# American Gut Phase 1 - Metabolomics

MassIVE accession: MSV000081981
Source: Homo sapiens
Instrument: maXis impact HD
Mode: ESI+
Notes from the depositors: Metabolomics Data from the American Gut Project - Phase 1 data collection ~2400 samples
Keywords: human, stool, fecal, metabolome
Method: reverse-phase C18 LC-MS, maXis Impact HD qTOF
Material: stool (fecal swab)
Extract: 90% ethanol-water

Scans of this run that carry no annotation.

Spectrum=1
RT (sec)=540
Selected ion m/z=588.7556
81.0318 : 49
175.1413 : 41
233.1749 : 51
248.1705 : 32
273.1973 : 58
305.8769 : 32
419.2325 : 26
451.3115 : 42
499.6694 : 44
558.0241 : 100
END

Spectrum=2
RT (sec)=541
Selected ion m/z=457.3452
148.0438 : 8
170.9957 : 8
192.1772 : 9
205.1067 : 9
258.9683 : 11
440.4157 : 8
454.0010 : 8
455.3330 : 14
455.5360 : 11
457.3449 : 100
END

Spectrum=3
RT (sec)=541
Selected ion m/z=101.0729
100.0732 : 16
101.0714 : 100
END

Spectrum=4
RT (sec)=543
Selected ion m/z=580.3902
98.9869 : 12
117.0910 : 12
175.1270 : 15
227.2031 : 10
255.2381 : 14
282.2802 : 9
283.2739 : 9
324.2858 : 15
467.2986 : 9
580.3875 : 100
END

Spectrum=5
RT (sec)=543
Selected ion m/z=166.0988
107.0614 : 3
124.0510 : 3
124.0873 : 59
125.0687 : 14
148.0884 : 4
148.1207 : 3
149.0724 : 4
149.0941 : 4
150.0676 : 2
166.0974 : 100
END

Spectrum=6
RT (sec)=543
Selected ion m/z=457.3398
101.0744 : 8
135.0800 : 5
153.0049 : 6
190.8961 : 5
221.1529 : 5
267.1165 : 5
413.2835 : 5
454.4439 : 5
455.3271 : 5
457.3423 : 100
END

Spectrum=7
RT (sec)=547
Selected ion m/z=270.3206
85.1030 : 6
111.0494 : 6
137.0222 : 3
151.9946 : 4
160.0882 : 5
230.1361 : 5
252.1166 : 6
253.0692 : 4
253.2388 : 4
270.3176 : 100
END

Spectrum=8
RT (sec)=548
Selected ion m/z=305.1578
91.0530 : 5
92.0579 : 7
113.0549 : 5
133.0771 : 5
136.1113 : 6
219.0755 : 5
245.0686 : 5
245.1941 : 4
303.1450 : 9
305.1557 : 100
END

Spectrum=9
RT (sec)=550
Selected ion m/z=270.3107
85.0995 : 42
100.1138 : 50
155.8598 : 54
169.0838 : 42
200.1200 : 34
209.0772 : 58
230.1396 : 100
231.0988 : 56
END

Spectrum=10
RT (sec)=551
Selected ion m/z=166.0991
83.0584 : 3
84.0457 : 3
123.0910 : 1
124.0875 : 46
125.0686 : 6
138.0993 : 1
148.0919 : 1
149.0369 : 2
149.0752 : 2
166.0965 : 100
END

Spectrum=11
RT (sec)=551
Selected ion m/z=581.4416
101.0592 : 8
115.0762 : 11
296.2571 : 11
303.3216 : 9
310.3083 : 15
324.2869 : 14
578.3879 : 17
579.2642 : 21
579.5475 : 19
581.4333 : 100
END

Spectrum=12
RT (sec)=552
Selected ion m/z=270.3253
85.1002 : 100
95.0866 : 63
104.0708 : 53
161.0483 : 45
168.0416 : 47
228.1738 : 35
230.1168 : 57
233.0485 : 37
END

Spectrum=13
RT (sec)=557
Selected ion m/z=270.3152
85.1019 : 4
152.0020 : 5
167.1031 : 5
168.9950 : 3
227.1142 : 3
230.2200 : 4
231.1249 : 4
250.9532 : 3
266.0196 : 3
270.3170 : 100
END

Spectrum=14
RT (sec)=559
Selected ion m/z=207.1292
84.0435 : 10
84.0650 : 8
124.0888 : 30
125.0876 : 7
147.0877 : 7
148.0869 : 71
149.0772 : 11
150.0721 : 8
165.1143 : 100
END

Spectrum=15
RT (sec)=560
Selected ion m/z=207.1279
121.0786 : 9
124.0872 : 9
125.0776 : 9
147.0891 : 10
148.0853 : 28
150.0694 : 19
165.1129 : 100
166.0958 : 10
166.1135 : 10
207.1243 : 91
END

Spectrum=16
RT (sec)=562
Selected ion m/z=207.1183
109.0461 : 6
122.0726 : 7
124.0854 : 16
148.0846 : 37
149.0839 : 6
150.0680 : 6
165.1149 : 100
166.0995 : 9
167.0953 : 10
189.0891 : 5
END

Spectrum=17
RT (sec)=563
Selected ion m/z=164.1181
81.0419 : 14
83.0644 : 11
122.0855 : 7
124.0873 : 100
148.0849 : 42
END

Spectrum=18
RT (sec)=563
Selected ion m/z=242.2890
145.0746 : 4
161.0638 : 7
199.2191 : 4
200.9328 : 5
225.1155 : 5
242.2856 : 100
END

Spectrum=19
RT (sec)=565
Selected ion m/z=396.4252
151.0682 : 9
205.1470 : 8
237.0266 : 10
239.1646 : 11
262.9277 : 9
309.1731 : 8
317.3614 : 8
390.4306 : 11
394.2119 : 30
396.4219 : 100
END

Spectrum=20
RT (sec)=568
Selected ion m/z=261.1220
98.0609 : 65
185.0822 : 68
198.8818 : 43
200.1336 : 54
214.0932 : 100
218.1621 : 68
220.1203 : 95
246.1255 : 54
259.1247 : 59
259.2568 : 73
END

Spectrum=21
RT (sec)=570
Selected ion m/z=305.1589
80.9472 : 6
104.0143 : 3
172.0974 : 3
212.2375 : 5
214.0923 : 3
251.1439 : 4
258.0143 : 5
303.1360 : 8
303.3061 : 3
305.1579 : 100
END

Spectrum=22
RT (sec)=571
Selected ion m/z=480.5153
98.9818 : 4
177.1114 : 3
228.2355 : 3
256.2648 : 4
267.1200 : 3
268.1707 : 3
284.2904 : 5
310.9132 : 3
478.3494 : 5
480.5172 : 100
END

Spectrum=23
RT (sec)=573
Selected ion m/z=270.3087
102.0536 : 59
148.0870 : 63
170.0870 : 57
174.0773 : 100
201.0984 : 48
204.0435 : 50
210.2283 : 57
230.1368 : 46
231.1359 : 50
253.1754 : 50
END

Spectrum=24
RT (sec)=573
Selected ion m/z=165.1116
83.0599 : 5
84.0416 : 4
121.0781 : 3
123.0787 : 4
124.0868 : 100
125.0713 : 6
136.0872 : 4
148.0859 : 3
149.0760 : 5
165.1133 : 25
END

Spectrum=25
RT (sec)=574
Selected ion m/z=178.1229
96.0788 : 8
119.0493 : 24
122.0847 : 18
133.0784 : 8
137.0712 : 7
137.0954 : 10
150.0948 : 8
160.0834 : 7
161.0721 : 8
178.1242 : 100
END

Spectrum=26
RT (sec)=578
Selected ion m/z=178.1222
119.0469 : 5
121.0634 : 10
121.0859 : 7
123.1561 : 13
136.0789 : 6
138.0634 : 7
143.0500 : 7
150.1098 : 10
151.0805 : 9
178.1254 : 100
END

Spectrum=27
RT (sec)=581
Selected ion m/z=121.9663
121.0755 : 19
121.9666 : 51
122.0733 : 48
122.0973 : 100
END

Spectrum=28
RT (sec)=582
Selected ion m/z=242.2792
85.1041 : 100
100.0730 : 74
113.1292 : 81
161.1025 : 74
178.9886 : 89
184.8896 : 81
212.1219 : 81
END

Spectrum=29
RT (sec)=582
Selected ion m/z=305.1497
91.0532 : 43
92.0565 : 42
105.0025 : 31
151.0119 : 30
168.0427 : 36
170.0274 : 39
189.0491 : 36
212.2366 : 33
277.0958 : 60
303.1411 : 100
END

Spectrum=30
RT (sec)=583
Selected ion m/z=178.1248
91.0554 : 5
93.0703 : 8
119.0507 : 6
135.0922 : 13
138.0916 : 10
149.0941 : 9
150.0871 : 11
151.1245 : 5
161.0802 : 6
178.1231 : 100
END

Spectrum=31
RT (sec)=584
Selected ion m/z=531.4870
90.9770 : 2
241.1106 : 2
263.9895 : 2
311.2900 : 2
360.9993 : 2
383.1048 : 2
486.0623 : 2
529.3318 : 2
529.3655 : 6
531.4890 : 100
END

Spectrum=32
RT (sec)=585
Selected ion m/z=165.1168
81.0424 : 4
83.0379 : 4
83.0606 : 6
121.0399 : 4
123.0872 : 5
124.0870 : 100
125.0758 : 7
148.0884 : 26
149.0890 : 6
165.1137 : 48
END

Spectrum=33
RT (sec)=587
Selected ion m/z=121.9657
121.0485 : 15
122.0714 : 14
122.0970 : 100
END

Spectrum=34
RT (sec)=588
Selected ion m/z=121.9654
86.9243 : 15
107.0565 : 11
121.9665 : 100
END

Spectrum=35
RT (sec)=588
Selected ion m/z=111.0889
84.8835 : 100
85.0401 : 100
88.0085 : 84
END

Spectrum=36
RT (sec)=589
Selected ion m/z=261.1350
80.9461 : 6
133.0549 : 4
144.9765 : 4
147.0936 : 4
160.1105 : 5
189.0908 : 8
243.8893 : 3
245.1077 : 4
261.1315 : 100
END

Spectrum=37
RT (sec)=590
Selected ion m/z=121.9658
82.0635 : 67
121.9651 : 100
END

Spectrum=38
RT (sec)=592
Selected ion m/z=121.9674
108.0656 : 30
121.9648 : 100
END

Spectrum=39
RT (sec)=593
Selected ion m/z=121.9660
121.9643 : 100
122.0650 : 55
122.1006 : 30
END

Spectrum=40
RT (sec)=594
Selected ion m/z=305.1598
104.0076 : 13
168.0341 : 12
170.0350 : 10
190.0167 : 12
212.2382 : 22
258.0171 : 9
263.0419 : 8
287.9842 : 8
303.1068 : 10
305.1557 : 100
END

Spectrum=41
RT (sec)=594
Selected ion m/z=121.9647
80.0449 : 62
98.9235 : 80
121.9643 : 100
END

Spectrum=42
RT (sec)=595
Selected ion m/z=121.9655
95.0592 : 23
121.9661 : 100
END

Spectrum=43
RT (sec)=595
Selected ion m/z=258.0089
87.9746 : 16
90.9767 : 100
104.0092 : 14
110.0671 : 8
147.0121 : 9
161.0917 : 9
171.0690 : 7
190.0154 : 9
240.2799 : 9
256.2956 : 7
END

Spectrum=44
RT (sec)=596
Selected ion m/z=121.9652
105.0422 : 17
121.9671 : 100
END

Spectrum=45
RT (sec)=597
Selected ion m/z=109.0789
80.9324 : 5
109.0752 : 100
END

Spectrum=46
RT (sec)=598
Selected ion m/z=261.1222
90.9751 : 100
126.0249 : 64
173.1376 : 43
202.1352 : 61
203.0929 : 95
246.0948 : 43
END

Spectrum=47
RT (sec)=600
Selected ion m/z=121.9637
121.0787 : 23
121.9647 : 100
122.0962 : 45
END

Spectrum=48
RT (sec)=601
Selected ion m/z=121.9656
82.9371 : 15
94.0670 : 12
121.9665 : 100
END

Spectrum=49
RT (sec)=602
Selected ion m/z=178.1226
91.0538 : 6
119.0473 : 15
121.0722 : 5
121.1000 : 6
123.0853 : 6
137.0699 : 6
137.0943 : 6
149.0836 : 6
151.0811 : 7
178.1244 : 100
END

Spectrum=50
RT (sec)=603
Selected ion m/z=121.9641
121.0768 : 25
121.9661 : 100
122.0740 : 44
122.0963 : 72
END

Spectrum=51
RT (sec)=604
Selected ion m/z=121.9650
81.0705 : 7
121.9663 : 100
END

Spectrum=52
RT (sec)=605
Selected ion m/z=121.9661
121.0706 : 14
121.9660 : 100
122.0947 : 43
END

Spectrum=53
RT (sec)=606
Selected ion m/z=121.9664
82.0648 : 14
121.9641 : 100
END

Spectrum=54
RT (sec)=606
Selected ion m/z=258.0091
87.9758 : 8
90.9766 : 100
104.0129 : 14
105.0019 : 9
113.0978 : 9
122.9816 : 6
148.0146 : 5
190.0194 : 15
190.8971 : 8
217.1065 : 9
END

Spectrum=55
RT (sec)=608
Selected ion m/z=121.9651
83.0597 : 16
121.9663 : 100
END

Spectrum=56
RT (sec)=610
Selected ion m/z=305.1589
91.0546 : 19
151.0104 : 5
168.0350 : 7
171.9475 : 5
186.2186 : 5
190.0144 : 8
212.2376 : 13
257.9938 : 5
303.1352 : 15
305.1570 : 100
END

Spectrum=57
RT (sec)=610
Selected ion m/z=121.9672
121.0752 : 19
121.9650 : 100
122.0741 : 29
122.1011 : 59
END

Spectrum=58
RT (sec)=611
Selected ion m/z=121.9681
103.9549 : 40
106.0643 : 34
121.9656 : 100
END

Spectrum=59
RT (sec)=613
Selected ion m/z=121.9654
83.0602 : 10
121.9656 : 100
END

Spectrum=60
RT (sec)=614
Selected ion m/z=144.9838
85.0370 : 3
121.9655 : 100
122.9658 : 2
131.9606 : 31
144.9813 : 53
END
